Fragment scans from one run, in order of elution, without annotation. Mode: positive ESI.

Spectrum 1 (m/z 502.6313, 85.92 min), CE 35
mz,intensity
207.0464,22
233.0589,51
301.0433,26
335.2865,34
338.0108,20
364.2507,21
414.1889,23
441.2271,43
459.3213,74
466.4807,22
467.6627,29
468.6889,31
470.2364,58
484.3254,100
485.3592,75
487.0944,22
488.0006,57
493.2588,22

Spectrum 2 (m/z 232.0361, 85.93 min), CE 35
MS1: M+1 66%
mz,intensity
173.0168,7
217.0218,100
217.9972,10

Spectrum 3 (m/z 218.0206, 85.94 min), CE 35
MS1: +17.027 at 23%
mz,intensity
162.0064,22
190.0140,100

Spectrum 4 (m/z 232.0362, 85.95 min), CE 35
mz,intensity
173.0518,10
217.0277,100
218.0518,14

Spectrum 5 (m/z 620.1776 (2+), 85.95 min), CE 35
mz,intensity
368.1277,37
402.0693,35
425.3234,3
436.0580,56
470.0982,100
585.7943,7

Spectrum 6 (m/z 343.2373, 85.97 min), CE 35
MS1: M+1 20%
mz,intensity
172.0322,10
186.0381,27
200.0308,12
205.1476,23
219.0884,8
228.1464,9
230.2731,7
233.1278,8
243.1786,29
244.2100,9
245.1914,21
259.1628,8
272.1107,12
284.2952,100
298.3611,9
308.3439,7
325.2749,18
326.2892,24

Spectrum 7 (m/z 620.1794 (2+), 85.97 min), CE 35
mz,intensity
368.1042,39
401.9885,33
425.3861,3
436.0937,49
470.0860,100
585.5082,6
586.1857,4

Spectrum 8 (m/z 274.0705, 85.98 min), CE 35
mz,intensity
199.0951,13
215.2115,13
216.2505,14
219.2112,13
225.9180,16
228.1300,30
232.2541,20
233.0688,11
237.1461,20
238.1891,53
243.3044,15
246.1843,41
250.9678,14
253.1024,31
255.1599,82
256.1217,100
257.1203,10
259.0530,26

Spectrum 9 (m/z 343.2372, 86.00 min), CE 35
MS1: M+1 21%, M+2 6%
mz,intensity
172.0692,13
186.0359,31
200.0583,13
205.0191,29
219.0247,11
228.2270,8
230.1772,7
233.2044,11
242.2756,8
243.1516,37
244.1841,11
245.2231,26
259.2264,8
272.2747,12
284.2094,100
298.2327,8
325.2773,19
326.2991,27

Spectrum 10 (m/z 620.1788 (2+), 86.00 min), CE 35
mz,intensity
368.2213,34
402.1797,34
436.0649,43
436.6995,12
470.1978,100
586.0716,7

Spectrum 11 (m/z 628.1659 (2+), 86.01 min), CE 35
mz,intensity
232.4283,9
233.1799,14
301.1010,11
327.2224,13
375.9337,31
409.8743,33
443.4472,13
444.0890,34
452.1931,10
477.8451,100
486.4421,19
559.5211,7
592.8629,13
593.7309,28
751.0118,9
819.0300,25
886.2936,13
887.0869,36

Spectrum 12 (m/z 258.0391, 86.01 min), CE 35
mz,intensity
159.1357,19
171.9309,18
172.9727,18
187.0527,22
198.1463,17
201.1004,16
211.0826,26
214.1739,20
215.0959,23
216.0590,21
217.0551,88
229.1279,58
230.1746,41
235.0057,37
239.1799,64
240.1152,100
241.0218,29
243.1371,38

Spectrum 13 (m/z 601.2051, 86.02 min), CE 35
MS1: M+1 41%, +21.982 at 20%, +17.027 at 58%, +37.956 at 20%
mz,intensity
233.0605,16
301.1896,17
302.1813,24
407.1834,91
408.2518,37
418.1393,19
439.2035,35
451.5073,71
452.3367,15
487.2332,21
517.6506,18
555.3052,100
556.3796,46
557.3790,18
567.2543,28
573.7999,20
583.4925,96
584.4190,22

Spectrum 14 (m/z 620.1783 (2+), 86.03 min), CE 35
mz,intensity
368.2100,33
402.1916,35
436.2094,56
470.2221,100
585.9873,7

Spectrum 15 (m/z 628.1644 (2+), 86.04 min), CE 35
mz,intensity
233.0159,31
301.0884,22
327.3602,19
376.2158,43
409.8463,62
418.7196,15
443.8547,90
452.5458,25
477.4878,67
478.1046,100
485.9520,22
486.8066,27
592.9605,21
593.7271,47
751.1351,20
819.0412,45
886.2477,25
887.1597,76

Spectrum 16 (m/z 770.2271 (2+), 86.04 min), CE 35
mz,intensity
373.3541,23
378.4302,28
408.5226,16
533.5414,22
575.6191,19
601.5517,19
629.3060,20
640.0668,39
641.5466,18
670.4164,19
695.7969,19
714.0555,32
723.4780,33
724.5211,20
741.5574,16
751.6035,100
752.4175,17
753.4223,43

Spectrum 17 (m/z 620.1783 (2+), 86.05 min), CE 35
mz,intensity
368.3162,41
402.2191,44
436.2240,73
437.1449,4
470.0903,100
470.7449,48
585.4196,6
586.0656,9

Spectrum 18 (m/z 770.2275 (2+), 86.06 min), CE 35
mz,intensity
445.4716,7
503.1721,12
507.5577,7
554.7514,12
557.3534,13
574.6688,8
576.5364,6
588.5129,6
609.5012,9
620.0623,20
641.4562,12
672.6763,7
708.9207,7
724.4711,12
725.3576,10
729.2253,8
752.3619,100
753.0942,25

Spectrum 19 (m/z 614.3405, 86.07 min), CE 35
mz,intensity
394.7881,3
404.3848,3
428.7891,3
463.4551,8
464.2657,5
544.5413,23
545.4904,100
546.4747,28
573.0472,13
578.9582,32
579.8459,12
595.3587,6
596.4784,6

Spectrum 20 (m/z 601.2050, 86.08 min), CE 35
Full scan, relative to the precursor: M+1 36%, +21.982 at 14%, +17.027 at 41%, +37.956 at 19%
mz,intensity
200.8421,11
301.1701,13
405.3439,10
407.1063,100
408.0425,31
439.0043,50
451.4567,58
452.2490,12
482.5275,11
511.1964,24
545.6128,32
555.3093,41
556.2789,42
558.1993,15
567.7567,21
580.9791,12
583.6093,54
584.5099,45

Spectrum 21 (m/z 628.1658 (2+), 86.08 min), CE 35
mz,intensity
233.0452,22
301.0769,13
376.0223,31
409.9236,26
444.2314,46
452.7068,13
477.9512,100
478.6270,25
486.4517,29
487.2183,11
593.3964,22
594.3577,22
818.4496,11
819.1046,20
820.0067,11
886.2422,11
887.1043,39
888.0687,18

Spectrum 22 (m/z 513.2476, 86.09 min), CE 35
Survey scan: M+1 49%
mz,intensity
328.9425,6
363.1847,6
413.2138,100
439.3492,7
440.3317,7
445.2898,8
452.9133,6
455.2286,9
466.4452,10
467.1878,14
472.0594,9
478.6779,16
480.3673,9
481.1129,8
481.8111,5
485.2371,7
494.3920,23
495.4391,35

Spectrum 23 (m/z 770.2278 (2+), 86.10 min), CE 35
mz,intensity
323.5079,10
441.4460,8
497.5887,9
555.2264,12
563.2895,9
574.5125,8
584.5406,13
641.6602,9
683.5027,8
685.1663,19
707.8886,14
710.8315,9
713.4145,11
723.6321,9
733.1360,9
735.7420,14
751.5101,100
753.9062,8

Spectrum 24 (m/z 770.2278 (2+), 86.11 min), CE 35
mz,intensity
306.5600,13
324.0421,10
373.2629,13
388.3923,35
469.4317,11
497.1254,10
548.3326,11
620.0678,42
623.6998,13
659.7147,14
670.7297,10
682.6412,14
698.3047,12
708.6959,15
736.5693,29
752.4056,100
753.4368,19
754.3188,12

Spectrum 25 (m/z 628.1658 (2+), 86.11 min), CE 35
mz,intensity
233.0948,27
301.0814,18
376.1418,33
410.0799,30
443.9462,48
444.6533,10
452.1041,10
452.8169,11
477.9489,100
478.7238,25
486.8694,37
593.2470,22
594.0082,14
819.0720,33
820.0806,13
886.2053,18
887.0386,43
888.0529,15

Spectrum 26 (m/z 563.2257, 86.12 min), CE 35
mz,intensity
205.1226,6
207.0941,8
329.1350,12
368.2684,7
369.3231,7
395.1613,14
411.3136,5
412.2366,6
439.3379,9
479.4421,9
499.2940,6
503.3030,96
504.4290,28
517.3217,100
530.3357,14
531.3746,11
532.3345,6
545.2432,93

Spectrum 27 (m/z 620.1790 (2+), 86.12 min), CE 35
mz,intensity
368.2543,39
402.2006,37
403.1443,3
411.3815,4
436.0587,47
436.6824,32
470.1055,100
470.7202,45
585.5473,5
586.2610,11

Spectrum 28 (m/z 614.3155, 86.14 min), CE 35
mz,intensity
233.0894,5
395.7210,3
428.9383,5
438.1500,3
463.3272,7
464.1099,8
472.5372,6
544.5168,25
545.4791,100
546.5795,42
573.0740,10
578.4480,17
579.1622,30
579.9156,13
595.5966,6
596.4484,3

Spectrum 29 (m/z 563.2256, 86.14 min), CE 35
mz,intensity
205.1376,7
207.1532,6
329.2196,8
369.1105,7
377.1190,9
395.3170,13
412.1573,14
439.3810,6
479.4437,8
499.3120,7
503.3203,83
504.3386,29
517.3176,100
530.3752,9
531.4006,12
532.2889,7
544.7050,26
545.4121,71

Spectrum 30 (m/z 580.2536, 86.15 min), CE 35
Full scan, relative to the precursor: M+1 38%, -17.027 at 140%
mz,intensity
280.2244,24
351.3504,34
379.1415,22
395.0563,23
428.4852,61
429.8190,48
430.4250,29
439.2169,21
470.1816,20
503.9667,26
519.4905,31
533.0118,56
535.5359,22
544.1404,24
545.2117,20
561.3983,100
562.4613,89
570.7812,39

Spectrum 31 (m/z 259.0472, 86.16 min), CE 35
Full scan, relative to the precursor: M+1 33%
mz,intensity
158.9691,20
160.0810,18
172.9621,26
175.1250,26
189.0656,18
201.0634,16
203.0166,31
214.9877,25
216.1636,27
231.1833,57
232.1368,18
238.1018,27
238.8218,20
240.0681,43
241.1304,100
242.2192,23
244.0694,22
251.8653,35

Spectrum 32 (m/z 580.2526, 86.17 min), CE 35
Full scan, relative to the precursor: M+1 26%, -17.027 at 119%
mz,intensity
280.1859,16
378.3055,15
395.8940,22
429.0099,65
429.6985,56
430.3535,60
471.3394,16
518.8195,21
520.4487,20
521.4403,25
522.2471,19
533.0208,21
533.9073,23
543.7180,28
545.2608,25
547.5022,23
561.5859,100
562.5359,57

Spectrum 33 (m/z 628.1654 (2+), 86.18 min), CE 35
mz,intensity
232.0756,15
233.0990,36
301.0493,23
376.2831,39
410.1611,43
443.9329,49
444.5994,29
452.7791,22
478.0150,100
478.7708,57
486.4232,28
487.2931,33
593.7572,34
594.7381,18
751.1465,16
819.0515,24
887.0203,59
888.0204,34

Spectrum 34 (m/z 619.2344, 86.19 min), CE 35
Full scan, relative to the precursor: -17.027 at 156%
mz,intensity
293.1390,25
337.3201,22
409.2799,43
425.3773,52
457.2529,36
459.0350,20
468.2632,27
468.8724,99
501.8270,20
519.1041,20
554.8796,20
559.4144,18
575.8275,26
582.3987,18
583.7287,31
587.4330,37
600.7335,100
601.5493,55

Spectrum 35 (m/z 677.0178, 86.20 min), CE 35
mz,intensity
401.2160,18
410.1939,21
489.5060,17
521.5132,19
525.8588,19
526.4748,24
589.6496,20
590.3951,16
615.3366,59
616.2546,23
626.3474,17
628.4516,30
630.4802,19
631.1179,18
633.6347,35
646.6378,22
658.4775,100
659.5623,92

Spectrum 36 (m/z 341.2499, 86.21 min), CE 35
mz,intensity
121.0774,4
135.0573,6
247.2593,8
299.2413,3
300.0748,4
305.3793,4
323.2533,100

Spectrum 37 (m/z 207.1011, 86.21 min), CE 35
mz,intensity
146.9779,3
151.0100,6
174.9855,15
176.0539,100
177.1096,15
179.0285,8
192.0402,17

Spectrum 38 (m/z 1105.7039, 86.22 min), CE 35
mz,intensity
395.3801,47
463.5657,28
635.3945,55
685.6063,37
742.1852,57
830.0194,33
863.6549,32
875.4316,28
879.3335,98
902.8024,26
925.9722,64
939.1680,42
958.7274,35
1017.6650,31
1068.9460,37
1071.5784,32
1078.6190,100
1087.3267,75

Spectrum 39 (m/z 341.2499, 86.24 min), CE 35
mz,intensity
120.9766,5
134.9377,4
245.1462,3
247.3060,8
305.2572,5
323.2133,100

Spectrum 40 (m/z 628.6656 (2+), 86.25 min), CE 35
mz,intensity
233.0769,23
301.0006,16
376.1637,23
410.1572,31
427.1924,7
444.0024,35
444.7731,15
452.6411,9
478.0851,100
478.8677,32
486.8033,19
593.8020,22
594.7088,11
611.4720,8
819.0830,20
820.0326,9
887.1301,29
888.0800,22

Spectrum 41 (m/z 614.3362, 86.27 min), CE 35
mz,intensity
361.8106,5
428.6889,7
463.5645,10
472.4534,4
473.2701,6
544.5345,21
545.4612,100
546.4016,46
567.8306,4
569.5320,5
572.9360,13
578.6482,17
579.7102,10
582.5484,4
595.4276,18
596.4555,9
597.5588,4
598.9842,5

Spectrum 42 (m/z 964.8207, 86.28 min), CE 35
mz,intensity
498.5924,24
563.3925,26
601.3687,29
635.4672,37
637.5219,35
648.3834,22
673.4903,44
679.5745,25
683.7274,26
727.1940,24
784.4695,52
813.4697,41
845.3382,39
890.9995,27
915.5372,34
933.5602,47
941.0898,32
946.5438,100

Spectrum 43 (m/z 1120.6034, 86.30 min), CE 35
mz,intensity
370.2901,29
375.2256,75
447.5310,38
516.4036,40
679.9168,59
695.4977,51
767.1855,55
837.9198,36
864.2832,53
903.0945,82
935.5151,58
990.3702,54
1002.1346,78
1044.5679,49
1048.6818,25
1074.3564,34
1102.0179,100
1102.8816,77

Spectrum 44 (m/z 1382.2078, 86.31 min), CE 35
mz,intensity
755.2506,47
884.0389,47
1262.4836,39
1361.0978,100
1363.8307,89

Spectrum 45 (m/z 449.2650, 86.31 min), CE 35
mz,intensity
272.1931,7
302.2795,17
320.1382,9
323.2931,8
337.3770,100
349.2348,13
381.2490,9
387.3833,14
389.1173,9
391.4068,18
400.2104,25
413.2718,13
415.4949,11
416.7484,9
417.5118,26
420.2595,20
431.2989,67
432.3201,13

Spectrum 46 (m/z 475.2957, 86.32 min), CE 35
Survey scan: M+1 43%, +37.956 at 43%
mz,intensity
363.2667,32
419.2603,100
456.5452,4
457.3427,15
458.2553,3

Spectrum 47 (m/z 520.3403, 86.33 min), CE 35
mz,intensity
184.0287,59
374.2839,3
402.1921,14
486.1296,6
502.4191,100

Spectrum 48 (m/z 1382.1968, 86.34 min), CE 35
mz,intensity
600.8934,71
902.4062,8
1087.7365,66
1140.4381,100
1262.2954,31
1282.3665,18
1288.9907,24
1294.5065,13
1364.9403,54

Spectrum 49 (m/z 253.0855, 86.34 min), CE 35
mz,intensity
128.9693,11
151.0570,100
152.0179,13
165.0511,10
166.9622,9
176.9982,9
183.1908,9
195.0391,26
197.0928,10
207.1100,16
209.0786,10
211.0260,19
212.0267,15
217.0868,13
225.1387,40
235.0606,82
238.2545,31
244.9361,26

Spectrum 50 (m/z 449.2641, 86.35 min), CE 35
mz,intensity
169.0605,8
263.3233,11
316.2384,15
333.2982,8
337.3920,77
372.4417,18
375.2697,11
389.4718,13
391.3910,18
400.3825,22
405.3077,8
413.8885,12
415.2133,20
417.2226,26
419.2922,8
431.3216,100
432.3420,19
439.8407,11

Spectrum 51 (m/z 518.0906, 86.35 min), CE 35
mz,intensity
233.2593,16
253.1750,100
255.2208,17
265.2515,42
301.1870,14
397.1353,14
412.8129,20
417.6749,20
429.5156,28
445.2578,15
457.5349,16
458.5584,20
471.4485,37
473.2879,15
483.1935,22
499.3444,89
500.3442,90
509.3449,23

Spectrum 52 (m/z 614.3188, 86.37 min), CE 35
mz,intensity
233.0618,7
408.7982,4
430.2229,5
463.9148,5
537.5547,5
544.3463,19
545.4859,100
546.5458,28
553.4653,5
568.0053,7
571.0424,6
572.9794,12
578.5062,9
579.2109,10
582.7861,7
595.4148,15
596.4612,22
597.5365,8

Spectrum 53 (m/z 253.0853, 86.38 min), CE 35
mz,intensity
128.9762,11
151.0188,100
157.1611,6
165.0446,4
175.1247,5
177.1924,4
183.1748,6
195.1074,13
197.0871,18
207.1336,12
209.0581,5
211.2092,13
217.2063,11
225.2403,19
226.0921,5
235.1515,53
238.1063,11
245.1572,7

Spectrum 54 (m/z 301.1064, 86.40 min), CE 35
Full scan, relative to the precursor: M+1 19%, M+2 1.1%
mz,intensity
233.0722,100
234.0529,9

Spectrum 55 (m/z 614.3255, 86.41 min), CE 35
mz,intensity
313.3829,4
429.4991,5
463.4416,4
467.4349,5
524.5638,7
544.4494,21
545.4239,100
546.4776,24
554.6973,4
556.6833,8
567.6401,5
572.9059,11
577.7801,8
581.4728,11
595.5687,36
596.5485,21
597.5201,6
604.8082,6

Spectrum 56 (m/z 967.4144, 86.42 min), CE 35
mz,intensity
499.2100,44
544.3547,42
687.4030,42
694.5363,83
712.3658,44
722.8588,64
741.4590,52
745.4765,44
763.3255,48
814.4368,54
837.6404,72
839.1313,55
886.5588,51
905.1356,45
911.6733,58
924.0955,56
932.1650,100
948.8489,58

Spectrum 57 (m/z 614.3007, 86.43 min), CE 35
mz,intensity
462.3979,10
525.4877,13
542.4485,11
544.6696,41
545.4837,100
546.5721,22
554.5441,11
555.5002,15
557.3209,10
567.6572,13
569.5295,14
573.0297,11
579.5682,20
581.4077,12
582.7598,13
595.5406,94
596.4233,49
597.0967,15

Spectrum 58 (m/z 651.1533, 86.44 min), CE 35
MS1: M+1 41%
mz,intensity
271.1471,100
409.2924,8
433.1382,8
475.1868,5
477.4379,3
519.1902,66
565.2073,4
587.6579,3
606.6884,3
618.7043,7
619.6304,11
632.5372,11
633.4470,17

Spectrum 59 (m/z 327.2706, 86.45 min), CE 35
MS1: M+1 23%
mz,intensity
111.0655,4
129.0419,8
143.0146,5
155.0666,6
164.1517,5
202.1786,4
213.1797,6
214.1273,4
227.1478,4
228.1215,7
244.1576,4
249.1208,9
250.1914,8
282.1371,6
286.2903,4
300.2566,6
309.2429,69
310.2642,100

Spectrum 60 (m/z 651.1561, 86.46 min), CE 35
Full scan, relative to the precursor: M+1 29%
mz,intensity
271.0624,100
409.2603,4
433.2545,7
475.3014,4
519.1231,56
564.8529,3
593.4993,3
615.3940,3
618.3736,11
619.4128,12
632.5912,6
633.4466,11

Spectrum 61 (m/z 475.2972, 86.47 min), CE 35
mz,intensity
363.1964,29
387.1107,3
401.2322,4
419.1820,100
456.2623,4
457.3737,14

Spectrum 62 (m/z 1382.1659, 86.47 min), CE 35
mz,intensity
455.3153,29
660.3750,6
845.6531,11
1109.8369,100
1125.9182,15
1335.9221,11
1337.7197,14

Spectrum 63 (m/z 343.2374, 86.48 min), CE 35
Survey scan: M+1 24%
mz,intensity
172.1518,14
186.1069,32
200.1934,15
205.0992,24
219.1820,8
228.1469,12
230.2541,8
233.2177,10
243.1228,46
244.1556,19
245.1556,23
272.2054,12
284.2252,100
285.2150,26
308.2336,9
325.2719,21
326.2884,42
327.2874,8

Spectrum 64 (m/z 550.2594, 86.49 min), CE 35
mz,intensity
337.3718,3
403.2877,100
421.2831,9
475.4057,9
491.3336,3
531.4508,5
532.3565,12

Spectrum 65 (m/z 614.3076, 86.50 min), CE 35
mz,intensity
351.3232,12
429.3243,12
499.6534,10
513.5190,12
521.0334,12
525.4091,15
539.3472,11
544.5087,23
545.4858,84
546.6260,28
553.6701,12
555.4356,11
572.9998,10
577.9970,12
581.4653,20
595.5203,100
596.5915,57
597.5812,12

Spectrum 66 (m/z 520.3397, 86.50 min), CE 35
mz,intensity
184.0799,79
319.2427,3
374.3014,8
402.2922,5
419.1644,5
476.4380,3
484.2632,4
501.7332,8
502.4102,100
503.4666,8
505.8450,4

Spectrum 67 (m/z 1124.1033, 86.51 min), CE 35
mz,intensity
524.4185,96
707.3427,19
717.5186,100
735.5254,62
779.6362,27
927.5872,33
969.5121,34
976.5848,25
1003.4875,48
1023.7695,30
1061.0022,21
1077.2632,65
1079.4976,22
1080.4043,36
1088.2112,28
1098.8201,38
1105.6692,71
1109.3994,17

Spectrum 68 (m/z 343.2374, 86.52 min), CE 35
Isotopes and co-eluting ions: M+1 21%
mz,intensity
172.0333,15
186.0680,33
193.1649,9
200.0706,16
205.0770,26
228.1295,11
230.1891,9
243.1582,42
244.1452,17
245.1548,22
272.2289,15
284.2288,100
285.2758,23
298.2577,9
308.3392,9
325.3466,28
326.2579,40
327.2751,9

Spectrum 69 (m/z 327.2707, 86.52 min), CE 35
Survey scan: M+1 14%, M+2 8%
mz,intensity
109.0021,4
111.0594,4
129.0536,7
131.0089,4
143.0344,4
164.1641,4
213.0468,8
214.1449,4
227.1328,4
228.1881,4
244.2102,6
249.1832,6
250.2927,7
282.2254,9
292.3590,5
309.3453,60
310.2997,100
311.2344,3

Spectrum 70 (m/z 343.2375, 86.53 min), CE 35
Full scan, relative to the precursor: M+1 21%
mz,intensity
171.9557,11
186.1366,28
200.0353,15
205.1584,23
219.1956,7
228.1548,8
230.1228,9
233.1407,11
243.1710,39
244.1455,11
245.1326,17
272.2631,12
284.1819,100
298.2851,8
308.3257,10
324.3921,10
325.3426,37
326.2679,30

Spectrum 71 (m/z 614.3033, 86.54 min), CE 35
mz,intensity
388.3397,13
418.2854,12
459.4872,13
499.4182,13
509.2429,18
544.8154,12
545.5958,75
549.9745,19
553.2410,21
567.5807,14
568.2493,18
569.4151,19
581.7376,13
582.4092,15
595.5823,100
596.4173,33
597.4346,15
604.3094,12

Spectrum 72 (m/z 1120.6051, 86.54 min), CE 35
mz,intensity
514.2493,29
517.4706,32
668.3976,32
716.5341,27
826.7755,100
883.8586,33
905.4302,19
981.9347,21
1004.8013,39
1048.7739,16
1070.4281,17
1071.1327,21
1076.6498,50
1088.5088,27
1093.4612,54
1101.9189,57
1102.8856,50
1103.6011,15

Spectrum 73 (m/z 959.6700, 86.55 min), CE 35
mz,intensity
359.1747,31
513.5256,27
607.4164,27
659.5012,19
660.6538,36
662.4423,35
712.1635,19
717.6992,72
749.2150,23
775.4857,26
794.8638,20
839.2532,52
878.7510,19
887.8973,21
927.3484,100
940.9866,70
941.8218,72
943.9997,18

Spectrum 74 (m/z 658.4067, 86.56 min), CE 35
mz,intensity
237.1485,4
306.3615,8
337.3905,14
365.4171,5
378.3918,5
431.1918,5
454.9612,4
486.9791,4
499.5613,3
517.4062,100
597.4141,7
615.3807,14
626.4954,4
639.4708,8
640.5642,69

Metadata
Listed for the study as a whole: Petroselinum crispum, blank sample
Mass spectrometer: LTQ-FT (Thermo Fisher Scientific)
Sample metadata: cultivar: Paramount; tissue: root; organism: Petroselinum crispum; treatment: cultivation shelf grown
Project: LC-MS analysis of parsley
